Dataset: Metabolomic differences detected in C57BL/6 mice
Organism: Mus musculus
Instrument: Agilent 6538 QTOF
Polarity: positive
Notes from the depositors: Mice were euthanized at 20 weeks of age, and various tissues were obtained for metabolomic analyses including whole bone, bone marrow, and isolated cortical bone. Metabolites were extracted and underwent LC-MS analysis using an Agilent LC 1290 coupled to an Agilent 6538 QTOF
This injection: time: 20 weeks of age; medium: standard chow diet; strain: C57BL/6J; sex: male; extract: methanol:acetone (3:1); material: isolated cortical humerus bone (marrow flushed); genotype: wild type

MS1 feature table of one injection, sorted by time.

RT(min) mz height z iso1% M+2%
5.18 348.007 5.8e3 - - -
5.18 448.225 4.9e3 2 39 -
5.18 873.457 3.6e3 - - -
5.18 371.320 3.0e3 - - -
5.18 880.495 2.5e3 1 59 -
5.18 241.904 1.9e3 - - -
5.18 889.438 1.3e3 - - -
5.18 163.125 1.3e3 - - -
5.18 355.036 1.2e3 - - -
5.20 310.052 6.3e3 - - -
5.20 452.158 6.1e3 - - -
5.20 566.218 5.9e3 1 35 16
5.20 874.483 2.7e3 - - -
5.20 832.501 2.1e3 - - -
5.20 215.961 1.8e3 - - -
5.20 393.302 1.7e3 - - -
5.20 496.215 1.7e3 - - -
5.20 214.136 1.5e3 - - -
5.22 176.002 5.7e3 - - -
5.22 808.503 4.1e3 1 49 -
5.22 554.282 2.7e3 1 45 -
5.22 835.515 2.3e3 - - -
5.22 746.425 2.2e3 - - -
5.22 321.105 1.4e3 - - -
5.22 299.007 1.3e3 - - -
5.22 382.963 1.3e3 - - -
5.25 343.287 5.7e3 - - -
5.25 530.279 4.4e3 1 42 -
5.25 207.962 3.5e3 - - -
5.25 381.243 3.3e3 - - -
5.25 209.958 2.6e3 - - -
5.25 178.006 2.5e3 - - -
5.25 309.030 2.4e3 - - -
5.25 818.512 1.8e3 - - -
5.25 252.047 1.7e3 - - -
5.27 287.902 3.5e3 - - -
5.27 168.030 2.6e3 - - -
5.27 169.168 2.5e3 - - -
5.27 397.250 2.3e3 - - -
5.27 194.112 2.1e3 - - -
5.27 366.990 1.9e3 - - -
5.27 761.964 1.3e3 - - -
5.27 862.545 1.2e3 - - -
5.29 523.262 4.8e3 1 35 -
5.29 199.985 4.1e3 - - -
5.29 839.549 3.4e3 1 81 -
5.29 240.235 3.3e3 - - -
5.29 113.935 2.9e3 - - -
5.29 289.900 2.8e3 - - -
5.29 217.097 2.5e3 - - -
5.29 784.496 1.8e3 - - -
5.29 343.990 1.4e3 - - -
5.31 296.044 7.0e3 1 14 -
5.31 764.443 3.9e3 2 79 -
5.31 810.512 3.6e3 1 62 -
5.31 299.121 3.3e3 - - -
5.31 793.542 1.9e3 - - -
5.31 181.939 1.9e3 - - -
5.31 856.500 1.8e3 - - -
5.31 740.441 1.7e3 - - -
5.31 811.512 1.6e3 - - -
5.31 269.117 1.6e3 - - -
5.31 183.933 1.3e3 - - -
5.34 126.961 7.6e3 - - -
5.34 198.121 2.5e3 - - -
5.34 597.226 2.3e3 - - -
5.34 548.101 1.3e3 - - -
5.36 788.534 7.5e3 1 60 -
5.36 439.243 5.0e3 2 34 -
5.36 900.560 4.4e3 1 44 -
5.36 461.778 3.5e3 - - -
5.36 305.154 2.7e3 - - -
5.36 451.744 2.6e3 - - -
5.36 240.963 1.5e3 - - -
5.36 182.052 1.5e3 - - -
5.36 577.512 1.4e3 - - -
5.38 447.761 6.0e3 2 59 -
5.38 145.103 3.8e3 - - -
5.38 872.531 3.1e3 1 69 -
5.38 298.040 3.1e3 - - -
5.38 582.344 2.3e3 - - -
5.38 470.737 1.8e3 - - -
5.38 222.984 1.7e3 - - -
5.38 126.124 1.6e3 - - -
5.38 254.244 1.5e3 - - -
5.38 447.232 1.3e3 - - -
5.41 790.547 4.2e3 1 48 -
5.41 132.099 4.0e3 - - -
5.41 917.479 1.7e3 1 66 -
5.41 267.261 1.5e3 - - -
5.41 417.045 1.4e3 - - -
5.43 177.019 7.1e3 - - -
5.43 122.903 6.4e3 - - -
5.43 169.055 3.8e3 - - -
5.43 159.003 3.6e3 - - -
5.43 566.334 2.2e3 - - -
5.43 135.102 2.0e3 - - -
5.43 373.037 1.4e3 - - -
5.43 760.505 1.2e3 - - -
5.45 320.905 2.6e3 - - -
5.45 157.040 1.6e3 - - -
5.45 308.114 1.4e3 - - -
5.45 349.059 1.3e3 - - -
5.47 260.948 4.6e3 - - -
5.47 359.084 3.3e3 - - -
5.47 371.038 3.0e3 - - -
5.47 112.050 2.6e3 - - -
5.47 160.996 2.0e3 - - -
5.47 192.995 1.8e3 - - -
5.47 276.921 1.6e3 - - -
5.47 428.997 1.6e3 - - -
5.47 157.044 1.5e3 - - -
5.47 213.144 1.3e3 - - -
5.47 174.952 1.3e3 - - -
5.50 545.279 4.2e3 2 37 -
5.50 262.946 3.7e3 - - -
5.50 132.075 3.3e3 - - -
5.50 786.455 3.2e3 2 70 -
5.50 318.908 2.5e3 - - -
5.50 139.918 1.4e3 - - -
5.50 283.915 1.4e3 - - -
5.50 153.116 1.4e3 - - -
5.50 1221.964 1.3e3 - - -
5.50 175.118 1.2e3 - - -
5.50 375.062 1.2e3 - - -
5.52 475.321 2.3e3 - - -
5.52 104.954 1.9e3 - - -
5.52 238.965 1.6e3 - - -
5.52 334.879 1.5e3 - - -
5.54 258.146 2.5e3 - - -
5.54 357.241 2.4e3 - - -
5.54 488.306 2.0e3 - - -
5.54 289.119 1.4e3 - - -
5.54 452.306 1.3e3 - - -
5.54 490.321 1.3e3 - - -
5.54 357.025 1.3e3 - - -
5.56 110.912 1.4e3 - - -
5.59 462.286 4.2e3 - - -
5.59 486.287 2.3e3 - - -
5.59 477.758 1.3e3 - - -
5.61 480.735 7.7e3 - - -
5.61 469.772 6.6e3 2 47 -
5.61 937.487 5.8e3 1 55 25
5.61 483.790 5.7e3 2 64 -
5.61 461.263 4.6e3 - - -
5.61 361.269 4.2e3 1 26 -
5.61 916.554 3.1e3 1 35 -
5.61 470.269 3.0e3 - - -
5.61 508.272 2.5e3 - - -
5.61 944.586 2.4e3 1 60 -
5.61 256.255 1.8e3 - - -
5.61 1051.565 1.7e3 - - -
5.61 235.163 1.2e3 - - -
5.63 460.270 5.4e3 - - -
5.63 564.242 4.1e3 1 29 -
5.63 546.246 2.9e3 - - -
5.63 618.178 2.2e3 - - -
5.63 198.125 2.0e3 - - -
5.63 387.283 1.8e3 - - -
5.63 463.296 1.6e3 - - -
5.63 700.114 1.3e3 - - -
5.63 108.910 1.3e3 - - -
5.65 530.319 6.1e3 1 40 -
5.65 550.285 4.4e3 - - -
5.65 240.095 4.1e3 - - -
5.65 616.182 2.1e3 - - -
5.65 540.240 2.0e3 - - -
5.65 640.160 2.0e3 - - -
5.65 140.899 1.3e3 - - -
5.65 269.900 1.2e3 - - -
5.68 339.284 3.4e3 - - -
5.68 628.206 3.0e3 1 37 -
5.68 116.102 3.0e3 - - -
5.68 586.220 2.8e3 - - -
5.68 492.248 1.7e3 - - -
5.68 285.271 1.4e3 - - -
5.68 604.207 1.3e3 - - -
5.68 644.179 1.2e3 - - -
5.70 341.299 3.1e3 1 36 -
5.70 305.148 1.8e3 - - -
5.70 1221.980 1.4e3 - - -
5.70 135.098 1.4e3 - - -
5.70 793.552 1.3e3 - - -
5.72 112.891 3.6e3 - - -
5.72 313.269 3.2e3 - - -
5.72 567.294 2.9e3 2 84 -
5.72 498.247 2.3e3 - - -
5.72 538.237 1.2e3 - - -
5.75 476.269 9.1e3 1 28 -
5.75 500.267 7.4e3 1 27 -
5.75 452.269 2.6e3 - - -
5.75 468.303 2.3e3 - - -
5.77 107.965 2.6e3 - - -
5.77 103.131 1.9e3 - - -
5.77 436.275 1.5e3 - - -
5.79 227.000 2.2e3 - - -
5.79 196.860 1.4e3 - - -
5.81 197.974 2.9e3 - - -
5.81 206.020 2.4e3 - - -
5.81 578.256 2.3e3 - - -
5.81 216.059 1.8e3 - - -
5.81 337.270 1.4e3 - - -
5.84 965.539 8.0e3 1 59 -
5.84 505.797 7.9e3 - - -
5.84 933.532 3.7e3 1 57 -
5.84 651.526 3.6e3 1 53 -
5.84 466.326 2.8e3 - - -
5.84 288.032 2.6e3 - - -
5.84 256.818 2.3e3 - - -
5.84 625.506 2.3e3 - - -
5.84 653.543 1.8e3 - - -
5.84 138.904 1.6e3 - - -
5.84 338.337 1.4e3 - - -
5.86 502.751 8.3e3 - - -
5.86 887.551 7.4e3 1 51 22
5.86 931.512 4.5e3 1 60 -
5.86 483.270 4.5e3 - - -
5.86 506.306 4.4e3 - - -
5.86 112.895 2.9e3 - - -
5.86 599.497 2.6e3 - - -
5.86 907.518 2.6e3 - - -
5.86 981.514 2.5e3 1 56 -
5.86 885.528 2.4e3 - - -
5.86 254.816 2.1e3 - - -
5.86 960.583 1.9e3 - - -
5.86 533.278 1.6e3 - - -
5.86 989.473 1.5e3 - - -
5.86 943.470 1.4e3 - - -
5.86 941.472 1.3e3 - - -
5.86 988.613 1.3e3 1 67 -
5.86 955.513 1.2e3 1 53 -
5.88 220.064 8.3e3 - - -
5.88 900.539 7.0e3 1 58 -
5.88 440.308 4.0e3 - - -
5.88 310.016 3.9e3 - - -
5.88 603.532 2.8e3 - - -
5.88 925.511 2.0e3 - - -
5.88 176.141 1.7e3 - - -
5.88 218.041 1.6e3 - - -
5.88 523.247 1.4e3 - - -
5.88 958.499 1.4e3 1 61 -
5.88 943.481 1.4e3 - - -
5.90 876.540 3.6e3 1 76 -
5.90 885.539 2.6e3 - - -
5.90 256.261 1.5e3 - - -
5.90 236.033 1.3e3 - - -
5.93 449.138 8.3e3 - - -
5.93 471.122 4.5e3 1 36 -
5.93 511.098 2.7e3 - - -
5.93 266.051 2.4e3 - - -
5.93 450.149 2.2e3 - - -
5.93 493.105 1.5e3 - - -
5.93 555.076 1.3e3 - - -
5.93 493.283 1.3e3 - - -
5.93 393.081 1.3e3 - - -
5.95 860.600 4.2e3 - - -
5.95 553.079 3.6e3 - - -
5.95 970.458 1.8e3 - - -
5.95 968.457 1.6e3 - - -
5.95 509.072 1.5e3 - - -
5.95 531.264 1.4e3 - - -
5.95 254.039 1.4e3 - - -
5.95 1030.438 1.2e3 1 102 104
5.97 395.097 7.5e3 1 24 -
5.97 914.526 6.9e3 1 48 51
5.97 444.756 4.4e3 - - -
5.97 589.305 3.9e3 - - -
5.97 868.516 3.7e3 1 46 -
5.97 912.507 3.5e3 - - -
5.97 926.481 2.9e3 1 55 100
5.97 445.754 2.9e3 - - -
5.97 924.480 2.7e3 - - -
5.97 870.530 2.6e3 - - -
5.97 973.484 2.6e3 1 70 -
5.97 972.483 2.6e3 - - -
5.97 862.620 2.3e3 - - -
5.97 984.441 2.1e3 - - -
5.97 986.437 2.1e3 - - -
5.97 541.056 1.7e3 - - -
5.97 386.162 1.6e3 - - -
5.97 937.514 1.6e3 - - -
5.97 962.430 1.4e3 - - -
5.97 1042.394 1.2e3 - - -
6.00 826.521 8.1e3 1 48 -
6.00 506.353 5.7e3 1 49 -
6.00 944.456 4.7e3 1 50 81
6.00 842.555 3.4e3 - - -
6.00 767.571 3.2e3 - - -
6.00 849.035 2.7e3 - - -
6.00 901.308 2.5e3 - - -
6.00 960.427 2.4e3 - - -
6.00 475.146 2.3e3 - - -
6.00 971.471 2.1e3 - - -
6.00 550.318 2.0e3 1 53 -
6.00 1002.419 1.9e3 - - -
6.00 923.292 1.9e3 - - -
6.00 941.544 1.6e3 - - -
6.00 980.416 1.5e3 - - -
6.02 430.742 9.0e3 - - -
6.02 383.161 8.1e3 1 23 -
6.02 898.456 7.5e3 1 52 -
6.02 1256.709 6.8e3 - - -
6.02 574.240 6.1e3 - - -
6.02 913.513 6.0e3 - - -
6.02 896.452 5.7e3 1 61 -
6.02 113.068 5.3e3 - - -
6.02 846.531 5.1e3 1 69 -
6.02 814.556 4.7e3 - - -
6.02 835.019 4.1e3 - - -
6.02 902.470 3.9e3 1 55 -
6.02 432.245 3.7e3 - - -
6.02 836.032 3.7e3 - - -
6.02 947.481 3.5e3 1 80 45
6.02 1278.688 3.4e3 1 81 -
6.02 361.163 3.2e3 - - -
6.02 1258.720 2.9e3 - - -
6.02 834.027 2.5e3 - - -
6.02 305.154 2.5e3 - - -
6.02 956.416 2.5e3 1 93 103
6.02 1004.416 2.2e3 - - -
6.02 507.081 2.0e3 - - -
6.02 565.035 1.9e3 - - -
6.02 1300.671 1.7e3 - - -
6.02 851.533 1.7e3 - - -
6.02 1020.391 1.6e3 - - -
6.02 1282.728 1.6e3 - - -
6.02 161.101 1.6e3 - - -
6.02 1237.301 1.2e3 - - -
6.04 802.531 7.0e3 1 60 -
6.04 159.073 6.1e3 - - -
6.04 816.573 5.4e3 1 73 -
6.04 489.113 5.1e3 - - -
6.04 900.469 3.5e3 - - -
6.04 359.163 3.1e3 - - -
6.04 1014.367 2.8e3 1 51 68
6.04 141.134 2.7e3 - - -
6.04 922.458 2.3e3 - - -
6.04 954.416 2.1e3 1 71 -
6.04 1232.711 2.1e3 - - -
6.04 422.753 1.9e3 - - -
6.04 920.456 1.9e3 - - -
6.04 156.135 1.7e3 - - -
6.04 982.433 1.6e3 - - -
6.04 905.485 1.5e3 - - -
6.04 1254.691 1.4e3 - - -
6.04 505.078 1.3e3 - - -
6.06 527.815 7.1e3 - - -
6.06 524.767 6.1e3 - - -
6.06 862.499 4.9e3 1 57 86
6.06 545.255 4.1e3 - - -
6.06 418.744 3.7e3 2 64 -
6.06 419.748 3.2e3 - - -
6.06 548.101 3.1e3 - - -
6.06 1004.605 2.4e3 - - -
6.06 874.458 2.4e3 - - -
6.06 882.513 2.1e3 - - -
6.06 433.251 2.1e3 - - -
6.06 1025.538 2.0e3 - - -
6.06 892.527 1.9e3 - - -
6.06 923.476 1.8e3 - - -
6.06 979.510 1.7e3 - - -
6.06 893.543 1.5e3 - - -
6.09 1009.562 6.9e3 1 51 23
6.09 126.089 4.5e3 - - -
6.09 505.281 4.3e3 - - -
6.09 546.100 2.3e3 - - -
6.09 870.542 2.2e3 - - -
6.09 881.499 2.0e3 - - -
6.11 504.336 5.5e3 - - -
6.11 755.536 5.0e3 - - -
6.11 335.159 5.0e3 - - -
6.11 502.323 5.0e3 - - -
6.11 865.514 4.5e3 1 78 -
6.11 821.539 3.5e3 - - -
6.11 860.525 3.2e3 1 46 -
6.11 420.754 2.8e3 - - -
6.11 868.534 2.7e3 - - -
6.11 246.529 1.7e3 - - -
6.13 840.511 6.8e3 1 46 59
6.13 407.744 6.7e3 2 70 -
6.13 337.161 6.6e3 - - -
6.13 763.587 6.6e3 - - -
6.13 406.740 6.0e3 2 45 -
6.13 850.463 4.3e3 - - -
6.13 339.176 3.3e3 - - -
6.13 476.307 2.8e3 - - -
6.13 925.489 2.2e3 - - -
6.13 480.331 2.1e3 - - -
6.13 282.160 1.7e3 - - -
6.13 256.255 1.5e3 - - -
6.15 766.560 8.1e3 1 62 -
6.15 752.509 3.1e3 - - -
6.15 326.147 2.2e3 - - -
6.15 116.069 2.0e3 - - -
6.15 151.126 1.8e3 - - -
6.15 255.088 1.5e3 - - -
6.15 399.750 1.4e3 - - -
6.18 718.565 8.3e3 1 42 -
6.18 814.546 4.8e3 - - -
6.18 704.511 3.5e3 - - -
